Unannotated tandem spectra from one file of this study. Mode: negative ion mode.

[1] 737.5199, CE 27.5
59.0126 | 152
81.0334 | 40
83.0491 | 124
225.1608 | 135
451.3300 | 92
677.4980 | 999
678.5013 | 221

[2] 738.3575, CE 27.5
61.9872 | 999

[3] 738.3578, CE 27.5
61.9871 | 999

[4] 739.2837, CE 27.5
59.0126 | 111
89.0233 | 43
117.0185 | 903
119.0495 | 444
125.0237 | 58
163.0396 | 524
177.0190 | 75
189.0401 | 111
207.0509 | 999
235.0609 | 41
291.0875 | 93
335.0771 | 93
353.0883 | 489

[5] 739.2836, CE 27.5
59.0126 | 133
71.0127 | 67
89.0234 | 65
117.0185 | 913
119.0494 | 269
125.0237 | 67
163.0395 | 324
177.0191 | 92
189.0401 | 82
207.0508 | 999
235.0609 | 42
289.0723 | 61
291.0884 | 105
335.0776 | 78
353.0887 | 452
354.0924 | 44
679.3717 | 82

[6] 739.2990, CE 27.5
61.9872 | 999
121.0286 | 44
151.0031 | 112
178.9982 | 44
199.0398 | 60
209.1183 | 119
227.0355 | 59
243.0303 | 102
255.0303 | 124
271.0253 | 318
293.2132 | 87
299.0203 | 669
300.0276 | 389
301.0354 | 176
443.2090 | 54
445.0790 | 69
446.0862 | 274
447.0935 | 199
593.2404 | 254
594.2445 | 46
739.2991 | 336

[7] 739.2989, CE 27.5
65.0022 | 26
121.0286 | 93
136.0159 | 37
137.0238 | 26
149.0239 | 45
151.0031 | 23
163.0032 | 86
164.0112 | 33
175.0030 | 35
187.0760 | 21
189.9903 | 37
203.0343 | 23
231.0663 | 78
241.0510 | 27
259.0625 | 21
271.0251 | 28
284.0321 | 24
285.0407 | 30
299.0207 | 29
300.0275 | 41
312.0284 | 78
313.0359 | 209
314.0428 | 63
325.0376 | 25
329.1393 | 30
373.1299 | 83
374.1357 | 27
381.0993 | 118
382.1062 | 45
443.2085 | 39
523.1623 | 97
524.1691 | 76
592.2328 | 29
593.2404 | 347
594.2445 | 42
739.2983 | 999

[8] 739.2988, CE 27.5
65.0020 | 50
93.0335 | 30
109.0285 | 25
121.0287 | 138
139.0394 | 22
149.0240 | 49
151.0028 | 25
163.0027 | 24
175.0031 | 37
177.0183 | 22
202.9986 | 84
203.0341 | 28
256.0374 | 25
271.0250 | 50
285.0769 | 44
287.1292 | 37
299.0201 | 46
300.0280 | 140
313.0357 | 66
313.1091 | 24
316.1304 | 24
325.0364 | 27
331.1197 | 122
353.0301 | 45
359.1143 | 46
399.2177 | 52
425.1967 | 36
435.1095 | 37
443.2088 | 122
463.1393 | 33
481.1509 | 131
482.1574 | 38
592.2312 | 69
593.2405 | 480
594.2438 | 76
739.2982 | 999

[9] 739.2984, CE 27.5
109.0286 | 41
121.0287 | 81
149.0237 | 33
151.0030 | 26
163.0032 | 91
189.9906 | 49
190.9983 | 33
231.0661 | 72
241.0503 | 32
257.0453 | 50
259.0621 | 32
269.0460 | 35
271.0251 | 44
285.0409 | 185
295.0247 | 30
299.0211 | 32
300.0276 | 40
313.0359 | 121
314.0432 | 170
340.0230 | 52
341.0308 | 56
346.0336 | 54
353.0676 | 32
373.1294 | 67
374.1366 | 34
381.0991 | 313
382.1044 | 52
395.0763 | 33
409.0929 | 33
443.2080 | 62
523.1614 | 47
524.1694 | 108
592.2322 | 43
593.2401 | 591
594.2429 | 82
739.2982 | 999

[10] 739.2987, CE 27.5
65.0021 | 46
93.0337 | 32
109.0288 | 33
121.0287 | 142
149.0238 | 40
175.0032 | 42
177.0188 | 32
202.9983 | 112
203.0346 | 37
209.1180 | 123
255.0308 | 42
271.0250 | 106
285.0782 | 64
293.2123 | 61
299.0200 | 112
300.0281 | 171
301.0348 | 37
316.1311 | 41
325.0366 | 48
331.1193 | 56
353.0313 | 125
353.0691 | 35
359.1139 | 33
399.2186 | 70
425.1980 | 39
435.1091 | 205
443.2085 | 158
463.1416 | 35
481.1499 | 62
482.1589 | 33
592.2325 | 78
593.2402 | 752
594.2440 | 113
739.2983 | 999

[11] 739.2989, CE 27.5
271.0253 | 430
299.0202 | 999
300.0261 | 124
446.0863 | 257
593.2404 | 60
739.2985 | 138

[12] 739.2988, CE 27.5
61.9872 | 41
107.0129 | 43
151.0030 | 96
199.0400 | 46
209.1182 | 230
210.1216 | 40
211.1340 | 159
227.0352 | 58
227.1289 | 54
243.0303 | 74
253.0930 | 55
255.0298 | 56
271.0254 | 730
272.0289 | 44
291.1977 | 106
292.2005 | 71
293.2130 | 151
299.0204 | 999
300.0278 | 669
301.0356 | 288
309.2067 | 50
446.0863 | 88
447.0942 | 190
593.2403 | 324
594.2448 | 48
739.2988 | 615
